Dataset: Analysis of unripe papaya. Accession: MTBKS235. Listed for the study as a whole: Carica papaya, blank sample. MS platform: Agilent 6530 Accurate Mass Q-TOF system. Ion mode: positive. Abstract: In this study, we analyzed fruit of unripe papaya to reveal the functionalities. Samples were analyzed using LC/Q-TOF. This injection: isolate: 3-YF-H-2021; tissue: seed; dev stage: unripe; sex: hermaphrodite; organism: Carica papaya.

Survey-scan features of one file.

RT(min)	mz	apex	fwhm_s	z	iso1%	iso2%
36.19	665.456	1.6e3	24	-	-	-
36.21	392.290	1.4e3	2	-	-	-
36.21	122.096	1.2e3	2	-	-	-
36.21	449.326	1.5e3	4	-	-	-
36.21	427.307	1.4e3	2	-	-	-
36.22	228.195	2.7e3	3	-	-	-
36.23	364.338	2.7e3	18	1	30	-
36.23	354.333	2.1e3	11	-	-	-
36.23	477.362	1.3e3	17	-	-	-
36.24	628.494	2.0e3	7	-	-	-
36.24	628.369	1.6e3	20	-	-	-
36.25	336.317	1.6e3	7	1	28	-
36.25	450.351	1.5e3	3	-	-	-
36.26	502.403	1.2e3	5	-	-	-
36.28	763.513	1.6e3	38	1	60	-
36.28	441.314	1.4e3	3	-	-	-
36.28	456.287	1.2e3	5	-	-	-
36.28	450.350	1.4e3	7	-	-	-
36.28	628.500	1.4e3	4	-	-	-
36.28	240.133	1.2e3	2	-	-	-
36.29	427.370	2.4e3	12	-	-	-
36.29	421.319	1.9e3	9	-	-	-
36.29	392.290	1.6e3	3	-	-	-
36.29	405.291	1.5e3	14	-	-	-
36.29	193.141	1.4e3	2	-	-	-
36.30	158.080	1.2e3	9	-	-	-
36.30	427.306	1.2e3	3	-	-	-
36.30	261.107	1.2e3	5	-	-	-
36.31	285.220	1.4e3	5	-	-	-
36.31	115.085	1.4e3	8	-	-	-
36.33	172.096	1.9e3	12	-	-	-
36.34	107.069	1.5e3	17	-	-	-
36.35	584.468	2.1e3	8	1	39	-
36.36	427.307	1.3e3	3	-	-	-
36.36	392.281	1.6e3	1	-	-	-
36.36	450.355	1.3e3	9	-	-	-
36.37	291.194	2.2e3	26	-	-	-
36.37	628.369	1.2e3	3	-	-	-
36.38	427.374	2.0e3	1	-	-	-
36.38	408.363	2.7e3	20	1	32	-
36.38	449.331	1.5e3	5	-	-	-
36.39	435.343	2.3e3	5	1	40	-
36.39	244.188	1.7e3	28	-	-	-
36.40	427.367	2.3e3	2	-	-	-
36.41	261.108	1.4e3	14	-	-	-
36.42	435.342	2.9e3	14	-	-	-
36.43	540.442	2.5e3	8	1	38	-
36.43	372.098	1.5e3	5	-	-	-
36.43	450.348	1.3e3	3	-	-	-
36.44	554.170	3.7e3	5	-	-	-
36.44	556.169	1.9e3	5	1	32	-
36.44	371.098	3.9e3	5	-	-	-
36.44	555.171	2.3e3	5	-	-	-
36.44	205.087	1.2e3	3	-	-	-
36.45	453.375	2.8e3	17	1	29	-
36.46	528.404	1.3e3	11	-	-	-
36.46	433.326	1.2e3	9	-	-	-
36.46	471.339	1.5e3	4	-	-	-
36.49	493.379	1.3e3	4	-	-	-
36.49	449.334	1.2e3	2	-	-	-
36.49	450.346	1.2e3	2	-	-	-
36.50	172.098	1.7e3	3	-	-	-
36.52	392.283	1.7e3	1	1	41	-
36.53	172.096	2.0e3	8	-	-	-
36.53	449.328	1.5e3	10	-	-	-
36.54	496.415	2.7e3	9	1	38	-
36.55	628.370	1.3e3	16	-	-	-
36.55	688.193	1.3e3	12	1	55	-
36.56	763.512	1.2e3	11	-	-	-
36.58	312.362	1.3e3	4	-	-	-
36.59	191.145	1.5e3	2	-	-	-
36.59	450.347	1.2e3	1	-	-	-
36.60	209.153	2.5e3	2	-	-	-
36.61	198.183	2.4e3	7	-	-	-
36.62	408.303	1.9e3	3	1	31	-
36.62	421.319	1.8e3	34	1	41	-
36.62	370.424	1.6e3	4	-	-	-
36.62	427.307	1.4e3	4	-	-	-
36.62	193.145	1.3e3	4	-	-	-
36.62	101.069	1.2e3	5	-	-	-
36.62	430.361	1.3e3	8	-	-	-
36.63	486.388	1.7e3	8	-	-	-
36.63	377.227	2.1e3	6	-	-	-
36.63	209.156	2.5e3	4	1	21	-
36.63	424.278	2.0e3	7	-	-	-
36.63	191.141	1.8e3	2	-	-	-
36.63	312.358	1.7e3	35	-	-	-
36.63	405.296	1.3e3	11	-	-	-
36.64	229.197	2.1e3	8	-	-	-
36.64	214.177	1.6e3	9	-	-	-
36.64	173.130	1.2e3	4	-	-	-
36.65	291.191	1.4e3	1	-	-	-
36.66	191.145	1.2e3	3	-	-	-
36.67	403.227	1.3e3	3	-	-	-
36.68	427.370	2.3e3	16	-	-	-
36.68	370.427	1.2e3	11	-	-	-
36.70	399.232	1.5e3	5	-	-	-
36.70	427.309	1.2e3	3	2	50	-
36.73	347.311	1.8e3	8	-	-	-
36.74	365.340	1.3e3	7	-	-	-
36.76	417.357	2.3e3	3	-	-	-
36.76	303.285	1.2e3	7	-	-	-
36.77	528.408	1.2e3	8	-	-	-
36.77	392.285	2.0e3	23	-	-	-
36.78	721.494	1.3e3	3	-	-	-
36.78	291.199	1.6e3	2	-	-	-
36.78	320.313	1.2e3	6	-	-	-
36.80	256.225	1.3e3	4	-	-	-
36.80	254.209	1.3e3	7	-	-	-
36.81	435.341	2.1e3	5	-	-	-
36.81	346.291	1.7e3	6	-	-	-
36.81	457.321	1.3e3	4	-	-	-
36.82	291.192	2.1e3	7	-	-	-
36.82	444.382	3.0e3	8	-	-	-
36.82	408.355	1.2e3	4	-	-	-
36.83	291.197	1.6e3	2	-	-	-
36.83	405.296	1.3e3	4	-	-	-
36.83	433.326	1.7e3	23	-	-	-
36.84	427.371	3.1e3	16	1	36	-
36.84	417.348	3.0e3	5	-	-	-
36.84	688.194	1.7e3	18	-	-	-
36.85	115.084	2.1e3	36	-	-	-
36.85	628.369	1.4e3	17	-	-	-
36.85	449.331	1.2e3	4	2	43	-
36.86	122.095	1.2e3	42	-	-	-
36.87	664.457	1.7e3	20	-	-	-
36.87	435.340	1.5e3	4	1	45	-
36.90	418.361	1.4e3	2	-	-	-
36.90	405.299	1.3e3	4	-	-	-
36.90	688.195	1.6e3	2	-	-	-
36.91	424.279	1.7e3	8	-	-	-
36.92	193.150	1.8e3	8	-	-	-
36.93	245.191	3.3e3	8	-	-	-
36.93	392.288	1.6e3	2	-	-	-
36.93	208.167	3.7e3	6	-	-	-
36.93	427.366	2.6e3	2	-	-	-
36.94	431.374	1.3e3	8	-	-	-
36.94	191.141	1.4e3	6	-	-	-
36.94	242.172	1.3e3	6	-	-	-
36.95	198.183	3.6e3	8	-	-	-
36.95	771.636	1.9e3	5	-	-	-
36.95	397.454	1.3e3	14	-	-	-
36.95	211.168	1.2e3	3	-	-	-
36.95	209.155	2.3e3	8	-	-	-
36.95	486.385	1.8e3	9	1	48	-
36.95	430.359	1.5e3	7	-	-	-
36.95	175.144	1.3e3	7	-	-	-
36.96	392.285	2.0e3	5	-	-	-
36.97	312.358	1.6e3	24	-	-	-
36.97	214.178	1.5e3	9	-	-	-
36.97	173.130	1.4e3	6	-	-	-
36.97	399.232	1.7e3	13	-	-	-
36.97	449.331	1.2e3	4	-	-	-
36.98	449.327	1.5e3	9	-	-	-
36.99	291.191	1.5e3	9	-	-	-
36.99	572.425	1.2e3	4	-	-	-
36.99	403.229	1.2e3	19	-	-	-
37.00	452.354	1.6e3	1	-	-	-
37.00	408.303	1.2e3	5	-	-	-
37.01	405.297	1.2e3	9	-	-	-
37.02	198.182	1.7e3	7	-	-	-
37.04	291.193	1.5e3	4	-	-	-
37.04	193.145	1.4e3	11	-	-	-
37.04	452.358	1.6e3	2	-	-	-
37.05	516.417	1.4e3	5	1	38	-
37.07	452.364	1.4e3	2	1	40	-
37.09	172.096	2.8e3	25	-	-	-
37.09	698.579	1.2e3	18	-	-	-
37.11	130.049	1.8e3	36	-	-	-
37.11	414.354	1.4e3	9	-	-	-
37.12	440.355	1.2e3	7	-	-	-
37.12	433.326	2.2e3	25	-	-	-
37.12	291.194	2.0e3	6	-	-	-
37.12	726.615	1.5e3	17	-	-	-
37.12	403.230	1.2e3	28	-	-	-
37.13	427.371	3.0e3	23	1	38	-
37.13	684.565	1.3e3	20	1	62	-
37.13	279.156	3.4e3	80	-	-	-
37.13	628.376	1.4e3	4	-	-	-
37.13	686.550	1.3e3	21	-	-	-
37.13	445.384	1.3e3	9	-	-	-
37.14	392.284	2.9e3	13	1	20	-
37.15	740.630	1.5e3	14	1	49	-
37.15	516.419	1.3e3	21	-	-	-
37.15	658.513	1.4e3	11	-	-	-
37.16	405.295	1.3e3	2	-	-	-
37.17	112.040	1.2e3	5	-	-	-
37.18	399.232	1.6e3	16	-	-	-
37.18	158.080	1.2e3	3	-	-	-
37.19	657.513	1.5e3	6	-	-	-
37.19	230.243	1.3e3	29	-	-	-
37.21	452.357	1.4e3	7	-	-	-
37.22	656.509	2.5e3	12	-	-	-
37.22	338.338	1.9e3	15	1	29	-
37.22	449.327	1.3e3	8	-	-	-
37.22	155.146	1.2e3	3	-	-	-
37.23	663.451	2.1e3	22	-	-	-
37.26	392.289	2.1e3	1	-	-	-
37.26	657.509	1.3e3	6	-	-	-
37.26	850.244	2.3e3	18	1	81	63
37.26	193.144	1.3e3	6	-	-	-
37.27	688.193	2.1e3	27	-	-	-
37.28	656.511	2.2e3	9	-	-	-
37.28	572.435	1.2e3	7	-	-	-
37.28	664.458	1.4e3	8	-	-	-
37.29	208.165	1.2e3	6	-	-	-
37.30	163.130	3.0e3	110	-	-	-
37.30	452.319	1.3e3	2	-	-	-
37.31	158.081	1.2e3	10	-	-	-
37.31	392.288	2.1e3	5	-	-	-
37.32	171.147	2.7e3	93	-	-	-
37.33	384.343	2.3e3	13	-	-	-
37.34	312.359	1.5e3	32	-	-	-
37.35	291.193	1.3e3	5	-	-	-
37.36	427.367	2.6e3	1	-	-	-
37.36	399.233	1.4e3	11	-	-	-
37.36	417.357	1.4e3	8	-	-	-
37.36	193.143	1.2e3	24	-	-	-
37.37	518.401	1.2e3	7	1	45	-
37.37	155.149	1.3e3	6	-	-	-
37.39	452.344	1.3e3	2	-	-	-
37.44	449.329	1.5e3	13	-	-	-
37.44	291.196	1.2e3	3	-	-	-
37.44	340.388	2.7e3	55	-	-	-
37.46	762.212	1.5e3	20	-	-	-
37.46	338.337	1.3e3	17	-	-	-
37.46	428.374	1.2e3	16	-	-	-
37.47	452.345	1.3e3	4	-	-	-
37.48	427.370	2.9e3	18	-	-	-
37.48	726.616	1.4e3	26	-	-	-
37.48	572.431	1.3e3	10	-	-	-
37.48	392.285	2.2e3	21	-	-	-
37.49	122.094	1.5e3	5	-	-	-
37.49	179.068	1.8e3	30	-	-	-
37.50	172.095	2.3e3	14	-	-	-
37.50	628.375	1.3e3	2	-	-	-
37.51	712.593	1.2e3	2	-	-	-
37.51	516.419	1.4e3	4	-	-	-
37.51	421.321	1.2e3	3	-	-	-
37.52	427.372	2.7e3	1	-	-	-
37.53	433.327	2.8e3	31	-	-	-
37.53	516.420	1.3e3	27	-	-	-
37.53	628.366	1.3e3	3	-	-	-
37.53	229.197	1.2e3	12	-	-	-
37.54	291.193	1.3e3	11	-	-	-
37.55	403.230	1.4e3	7	-	-	-
37.55	155.151	1.3e3	2	-	-	-
37.56	130.050	2.3e3	17	-	-	-
37.57	740.631	1.5e3	50	1	42	-
37.57	432.187	1.2e3	2	-	-	-
37.57	490.413	1.2e3	7	-	-	-
37.59	663.456	1.5e3	4	-	-	-
37.61	405.296	1.4e3	6	-	-	-
37.65	452.343	1.2e3	2	-	-	-
37.66	663.449	1.5e3	1	-	-	-
37.68	490.418	1.2e3	8	-	-	-
37.68	244.188	2.5e3	19	-	-	-
37.69	230.244	1.7e3	19	-	-	-
37.70	490.412	1.2e3	9	-	-	-
37.71	660.471	1.3e3	5	-	-	-
37.71	444.387	1.8e3	25	-	-	-
37.75	115.084	2.3e3	40	-	-	-
37.76	777.226	2.3e3	11	-	-	-
37.76	663.453	1.8e3	30	-	-	-
37.76	130.049	1.6e3	22	-	-	-
37.76	572.430	1.4e3	13	-	-	-
37.77	284.296	2.2e3	4	-	-	-
37.78	779.224	1.2e3	11	1	54	-
37.80	776.226	3.4e3	12	-	-	-
37.82	284.301	1.6e3	3	-	-	-
37.83	427.371	2.5e3	20	-	-	-
37.83	778.224	2.2e3	10	-	-	-
37.83	449.327	1.4e3	4	-	-	-
37.85	392.284	2.2e3	12	-	-	-
37.88	762.212	2.5e3	72	-	-	-
37.88	572.428	1.6e3	5	-	-	-
37.91	356.278	1.3e3	5	-	-	-
37.91	835.232	1.4e3	32	-	-	-
37.92	628.372	1.4e3	23	-	-	-
37.93	726.616	1.3e3	25	-	-	-
37.94	427.369	2.6e3	14	1	40	-
37.94	364.253	2.2e3	7	-	-	-
37.94	823.505	2.0e3	42	1	61	-
37.94	452.317	1.2e3	4	-	-	-
37.95	399.233	1.2e3	12	-	-	-
37.96	572.423	1.5e3	7	-	-	-
37.96	304.296	1.2e3	9	-	-	-
37.97	155.149	1.3e3	10	-	-	-
37.98	244.189	1.9e3	7	-	-	-
37.98	484.381	1.2e3	21	-	-	-
37.98	579.422	1.2e3	10	-	-	-
37.99	659.404	1.3e3	40	-	-	-
38.00	172.096	2.1e3	29	-	-	-
38.00	452.319	1.3e3	3	-	-	-
38.04	572.431	1.3e3	10	-	-	-
38.06	163.129	2.6e3	1	-	-	-
38.06	179.068	1.2e3	29	-	-	-
38.07	557.410	1.3e3	11	2	68	-
38.08	312.355	1.3e3	2	-	-	-
38.08	130.049	1.5e3	49	-	-	-
38.09	172.098	1.6e3	2	-	-	-
38.11	427.307	1.2e3	3	-	-	-
38.12	310.309	1.4e3	5	-	-	-
38.13	405.303	1.2e3	4	-	-	-
38.15	535.394	1.6e3	6	-	-	-
38.17	155.146	1.2e3	3	-	-	-
38.17	244.188	1.7e3	18	-	-	-
38.17	312.358	1.4e3	32	-	-	-
38.18	628.377	1.3e3	5	-	-	-
38.19	663.460	1.2e3	3	-	-	-
38.23	835.232	1.5e3	27	1	54	-
38.23	799.241	1.4e3	60	-	-	-
38.23	628.368	1.4e3	16	-	-	-
38.23	663.449	1.4e3	3	-	-	-
38.23	616.456	1.2e3	13	-	-	-
38.26	172.096	2.0e3	42	-	-	-
38.27	484.382	1.2e3	1	-	-	-
38.29	405.295	1.2e3	10	-	-	-
38.29	155.149	1.5e3	11	-	-	-
38.29	427.371	2.8e3	21	-	-	-
38.29	513.386	2.1e3	8	-	-	-
38.29	800.241	1.3e3	45	-	-	-
38.30	452.319	1.3e3	7	-	-	-
38.31	663.458	1.5e3	8	-	-	-
38.31	193.143	1.3e3	11	-	-	-
38.31	364.253	1.5e3	6	-	-	-
38.31	726.614	1.4e3	13	-	-	-
38.32	630.187	2.9e3	5	1	38	-
38.34	427.308	1.2e3	4	-	-	-
38.40	491.371	1.6e3	11	2	54	-
38.40	244.190	1.4e3	1	-	-	-
38.40	512.415	1.4e3	24	-	-	-
38.42	444.387	1.6e3	20	-	-	-
38.44	469.363	1.3e3	4	-	-	-
38.44	312.357	1.2e3	12	-	-	-
38.46	433.327	1.4e3	11	-	-	-
38.46	130.157	2.3e3	15	-	-	-
38.46	207.158	1.3e3	16	-	-	-
38.46	405.300	1.2e3	2	-	-	-
38.47	572.424	1.2e3	2	-	-	-
38.47	364.251	1.4e3	2	-	-	-
38.48	489.394	1.4e3	23	-	-	-
38.48	427.307	1.2e3	4	-	-	-
38.48	835.232	1.5e3	13	-	-	-
38.48	469.357	1.5e3	8	-	-	-
38.48	344.282	1.2e3	5	-	-	-
38.51	452.318	1.3e3	2	-	-	-
38.52	663.456	1.6e3	10	1	51	-
38.53	155.149	1.3e3	3	-	-	-
38.53	279.157	2.2e3	21	1	30	-
38.54	449.330	1.7e3	73	-	-	-
38.54	663.453	1.6e3	4	-	-	-
38.54	427.309	1.2e3	2	-	-	-
38.58	427.373	2.0e3	3	-	-	-
38.59	447.347	1.9e3	3	-	-	-
38.59	158.082	1.2e3	7	-	-	-
38.60	447.343	1.6e3	18	2	53	-
38.61	427.371	2.5e3	20	-	-	-
38.61	230.245	1.4e3	20	-	-	-
38.62	444.386	1.5e3	4	-	-	-
38.64	663.450	1.2e3	3	-	-	-
38.65	279.155	1.9e3	5	-	-	-
38.68	452.320	1.3e3	8	-	-	-
38.68	663.460	1.6e3	8	-	-	-
38.68	312.358	1.5e3	7	-	-	-
38.69	444.393	1.4e3	1	-	-	-
38.71	363.247	1.2e3	4	-	-	-
38.71	230.244	1.2e3	13	-	-	-
38.73	663.464	1.3e3	1	-	-	-
38.73	193.142	1.2e3	6	-	-	-
38.75	363.252	1.4e3	7	1	25	-
38.77	444.388	1.8e3	13	-	-	-
38.77	572.424	1.6e3	21	-	-	-
38.78	279.158	2.1e3	10	-	-	-
38.78	155.148	1.4e3	13	-	-	-
38.80	158.082	1.2e3	5	-	-	-
38.80	171.147	2.7e3	74	-	-	-
38.80	340.390	2.5e3	67	-	-	-
38.83	172.098	1.8e3	2	-	-	-
38.86	688.496	2.8e3	9	1	45	-
38.88	444.384	1.6e3	4	-	-	-
38.88	312.359	1.5e3	26	-	-	-
38.89	226.179	1.5e3	4	-	-	-
38.90	447.343	1.4e3	30	-	-	-
38.92	112.085	1.6e3	16	-	-	-
38.92	244.189	1.4e3	11	-	-	-
38.93	230.244	1.3e3	3	-	-	-
38.94	762.212	1.2e3	7	-	-	-
38.95	114.090	1.4e3	15	-	-	-
38.98	398.229	2.7e3	137	-	-	-
39.00	740.630	1.2e3	29	-	-	-
39.00	226.178	1.6e3	12	-	-	-
39.01	452.317	1.4e3	2	-	-	-
39.04	254.208	1.2e3	7	-	-	-
39.06	226.177	1.7e3	2	-	-	-
39.12	684.547	1.7e3	28	-	-	-
39.12	444.388	1.4e3	12	-	-	-
39.12	440.355	1.2e3	14	-	-	-
39.16	640.581	3.1e3	13	-	-	-
39.16	494.559	1.6e3	6	-	-	-
